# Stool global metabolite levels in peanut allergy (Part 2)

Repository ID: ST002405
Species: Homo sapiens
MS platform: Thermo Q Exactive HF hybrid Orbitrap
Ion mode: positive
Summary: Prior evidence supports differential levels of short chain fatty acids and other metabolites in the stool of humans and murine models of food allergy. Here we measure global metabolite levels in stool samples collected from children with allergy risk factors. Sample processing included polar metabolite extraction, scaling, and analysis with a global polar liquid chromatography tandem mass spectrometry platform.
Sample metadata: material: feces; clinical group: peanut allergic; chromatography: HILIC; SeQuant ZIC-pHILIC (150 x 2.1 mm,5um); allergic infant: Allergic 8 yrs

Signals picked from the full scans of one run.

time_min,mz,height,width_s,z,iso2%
10.08,362.158,3.7e5,12,-,-
10.08,355.188,3.4e5,14,-,-
10.08,229.130,2.3e5,11,-,-
10.08,345.175,2.3e5,19,-,-
10.08,292.138,2.3e5,17,-,-
10.08,260.159,2.3e5,11,-,-
10.08,237.124,2.2e5,15,-,-
10.08,146.054,2.2e5,10,-,-
10.08,354.284,1.9e5,19,-,-
10.08,171.149,1.7e5,20,-,-
10.11,246.144,8.1e5,16,1,-
10.11,248.123,6.7e5,16,-,-
10.11,218.102,5.9e5,15,-,-
10.11,355.185,2.9e5,27,-,-
10.11,260.150,2.8e5,14,-,-
10.11,342.138,2.6e5,24,-,-
10.11,213.098,2.5e5,23,-,-
10.11,343.188,2.4e5,23,-,-
10.11,139.018,2.4e5,10,-,-
10.11,291.154,2.2e5,21,-,-
10.11,156.066,1.7e5,8,-,-
10.11,284.159,1.5e5,7,-,-
10.11,241.117,1.4e5,15,-,-
10.14,248.125,6.0e5,13,-,-
10.14,341.184,4.1e5,15,-,-
10.14,194.102,4.1e5,19,-,-
10.14,219.098,2.8e5,16,-,-
10.14,230.121,2.3e5,13,-,-
10.14,147.023,1.9e5,7,-,-
10.14,282.108,1.4e5,13,-,-
10.14,255.097,1.4e5,12,-,-
10.14,246.039,1.4e5,10,-,-
10.14,201.124,1.4e5,8,-,-
10.16,263.131,9.0e5,16,-,-
10.16,240.122,6.1e5,21,-,-
10.16,158.093,5.6e5,16,-,-
10.16,319.153,4.6e5,19,-,-
10.16,232.119,3.7e5,13,-,-
10.16,283.127,3.6e5,13,-,-
10.16,225.086,3.5e5,23,-,-
